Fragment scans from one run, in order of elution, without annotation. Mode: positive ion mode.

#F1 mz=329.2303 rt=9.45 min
{329.2309, 100} {327.2450, 12} {263.1317, 9} {127.0779, 8} {175.1440, 7} {255.1535, 7} {256.1230, 7} {107.0716, 7} {327.3697, 7} {252.9102, 7}

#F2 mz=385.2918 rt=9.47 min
{385.2920, 100} {383.2801, 18} {366.1257, 9} {315.0356, 9} {331.1941, 8} {192.9031, 8} {383.1675, 8} {321.2410, 8} {221.1511, 7} {228.1774, 7}

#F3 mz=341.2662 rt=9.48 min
{341.2660, 100} {301.1566, 13} {239.0857, 12} {324.2196, 11} {101.0710, 11} {286.1865, 11} {103.0775, 11} {281.1373, 10} {339.3330, 10} {322.2680, 10}

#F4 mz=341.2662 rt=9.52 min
{341.2640, 100} {301.1375, 26} {151.0874, 24} {255.2425, 24} {301.1424, 22} {162.9076, 19} {218.0696, 19} {152.9970, 18} {97.0623, 17} {298.2128, 17}

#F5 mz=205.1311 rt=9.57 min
{205.1308, 100} {189.1421, 35} {138.9968, 32} {102.0650, 31} {148.0897, 31} {178.0531, 31} {95.0905, 29} {178.1221, 28} {159.0337, 28} {101.0597, 26}

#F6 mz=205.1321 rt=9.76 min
{205.1301, 100} {119.9753, 22} {165.0798, 21} {145.0764, 21} {101.0634, 21} {149.0956, 19} {178.1235, 18} {187.0782, 18} {187.1136, 18} {139.9879, 16}

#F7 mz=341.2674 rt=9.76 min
{341.2685, 100} {195.1025, 43} {127.1456, 31} {272.0857, 31} {325.1953, 31} {158.0827, 29} {339.2212, 29} {339.1691, 28} {281.1284, 27} {129.0605, 22}

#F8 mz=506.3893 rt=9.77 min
{506.3869, 100} {213.1950, 15} {186.1113, 12} {107.9666, 12} {162.9994, 12} {371.2382, 11} {468.3771, 10} {109.0871, 10} {182.1297, 10} {365.1841, 10}

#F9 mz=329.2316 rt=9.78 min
{329.2294, 100} {327.3811, 12} {327.2501, 10} {189.1312, 7} {298.6909, 7} {284.1664, 7} {312.2271, 7} {127.0693, 6} {275.2071, 6} {287.2040, 6}

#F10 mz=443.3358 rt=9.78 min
{443.3369, 100} {162.9080, 11} {220.0888, 10} {399.2544, 9} {209.0929, 9} {426.3868, 9} {184.8902, 9} {328.2351, 9} {203.0684, 8} {421.2790, 8}

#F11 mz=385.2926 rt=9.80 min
{385.2941, 100} {109.0650, 13} {383.2771, 12} {249.1588, 11} {383.3205, 11} {289.2757, 11} {345.1409, 10} {341.9020, 9} {269.1643, 8} {367.3405, 8}

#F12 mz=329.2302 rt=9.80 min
{329.2297, 100} {97.0682, 7} {97.0016, 7} {101.0571, 7} {282.1919, 6} {125.0556, 6} {191.1374, 6} {327.2485, 6} {327.2122, 6} {212.1797, 6}

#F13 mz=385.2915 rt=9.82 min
{385.2904, 100} {111.1185, 14} {100.0741, 13} {166.0154, 12} {345.1701, 11} {347.0934, 11} {383.1922, 11} {109.0671, 11} {261.2227, 10} {97.0661, 9}

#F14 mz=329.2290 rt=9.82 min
{329.2289, 100} {327.2434, 26} {261.1071, 22} {263.0929, 13} {314.1717, 13} {276.1694, 12} {162.1370, 11} {113.0951, 11} {271.1966, 11} {293.2213, 11}

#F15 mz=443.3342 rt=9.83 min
{443.3355, 100} {96.0893, 15} {148.9300, 13} {441.3651, 13} {164.0717, 12} {217.1545, 12} {87.0424, 11} {228.1774, 11} {110.0690, 11} {399.2533, 11}

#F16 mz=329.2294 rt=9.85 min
{329.2297, 100} {249.0995, 13} {287.0791, 9} {167.1396, 8} {166.1003, 8} {186.0894, 8} {146.0836, 8} {158.9634, 8} {327.2120, 7} {209.1215, 7}

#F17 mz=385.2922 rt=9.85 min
{385.2950, 100} {251.1319, 12} {383.3212, 10} {383.2852, 9} {351.2213, 9} {164.1128, 9} {219.0575, 9} {255.1762, 9} {305.2093, 9} {383.2306, 9}

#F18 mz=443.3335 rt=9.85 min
{443.3349, 100} {441.3434, 17} {344.2628, 12} {441.1384, 10} {441.2804, 10} {254.0969, 10} {400.2556, 10} {297.2596, 9} {373.2362, 9} {268.1968, 9}

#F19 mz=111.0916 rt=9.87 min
{111.0912, 100} {110.0719, 49} {111.0719, 13} {111.0161, 12} {110.0921, 5}

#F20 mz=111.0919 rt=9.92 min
{111.0916, 100} {95.0847, 9}

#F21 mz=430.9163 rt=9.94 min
{226.9526, 100} {429.3215, 38} {90.9769, 27} {158.9657, 27} {429.2216, 23} {389.4052, 11} {254.0696, 10} {156.9474, 10} {289.1415, 9} {393.2514, 9}

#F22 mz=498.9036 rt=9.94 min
{226.9525, 100} {158.9654, 67} {362.9256, 26} {90.9776, 21} {294.9330, 16} {249.1534, 14} {275.0253, 13} {441.2646, 12} {285.0723, 12} {381.1870, 12}

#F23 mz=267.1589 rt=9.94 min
{267.1553, 100} {186.1129, 62} {101.0583, 51} {171.0538, 20} {198.8778, 19} {204.0302, 19} {225.1136, 18} {113.0575, 15} {222.1318, 15} {151.0757, 15}

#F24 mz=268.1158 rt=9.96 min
{268.1134, 100} {186.1099, 35} {187.1131, 28} {159.1213, 27} {172.0984, 27} {197.1930, 24} {183.0885, 22} {149.1098, 22} {208.1450, 22} {202.0014, 22}

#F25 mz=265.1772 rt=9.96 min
{207.1253, 100} {206.1390, 68} {265.1760, 67} {208.0905, 21} {227.9435, 21} {87.0518, 20} {124.0903, 19} {220.9150, 19} {165.1138, 18} {239.9753, 18}

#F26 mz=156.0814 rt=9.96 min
{156.0812, 100} {141.9561, 34} {115.9644, 26} {137.9229, 26} {101.0172, 25} {140.9984, 25} {143.9623, 25} {137.0534, 20} {138.9815, 20} {126.9682, 19}

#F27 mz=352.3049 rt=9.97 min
{335.2810, 100} {209.8781, 52} {318.8834, 50} {294.1313, 49} {328.0941, 48} {95.0845, 46} {87.0407, 46} {319.3699, 45} {172.0950, 44} {290.8809, 41}

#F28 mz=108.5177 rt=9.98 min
{87.0032, 100} {98.0143, 91} {77.9997, 33} {89.0075, 27} {88.0524, 19} {90.0089, 16} {95.0135, 16} {101.0150, 15} {86.0060, 14} {98.9535, 14}

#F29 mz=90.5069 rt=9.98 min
{87.0039, 100} {88.0222, 85} {79.0180, 66} {88.0029, 37} {77.9988, 28} {89.0018, 26} {82.9991, 10} {79.9963, 8} {74.9365, 7} {84.9426, 6}

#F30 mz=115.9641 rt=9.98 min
{115.9630, 100} {97.9684, 38} {110.0272, 24} {98.9622, 23} {98.9377, 22} {74.9383, 20} {112.9597, 20} {111.9962, 18} {88.9745, 16}

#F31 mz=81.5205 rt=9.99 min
{79.0176, 100} {78.9753, 10}

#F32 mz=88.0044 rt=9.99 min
{77.9984, 100} {86.0049, 62} {79.0007, 41} {88.0051, 37} {82.9988, 34} {74.9365, 33} {85.0085, 32} {86.0271, 32} {77.0020, 29} {75.9346, 16}

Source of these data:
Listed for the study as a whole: Homo sapiens, environmental samples
Instrument: maXis
Preparation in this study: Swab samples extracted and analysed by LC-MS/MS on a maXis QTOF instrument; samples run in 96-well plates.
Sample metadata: material: house wall surface
Title: Amazon skin and environmental samples
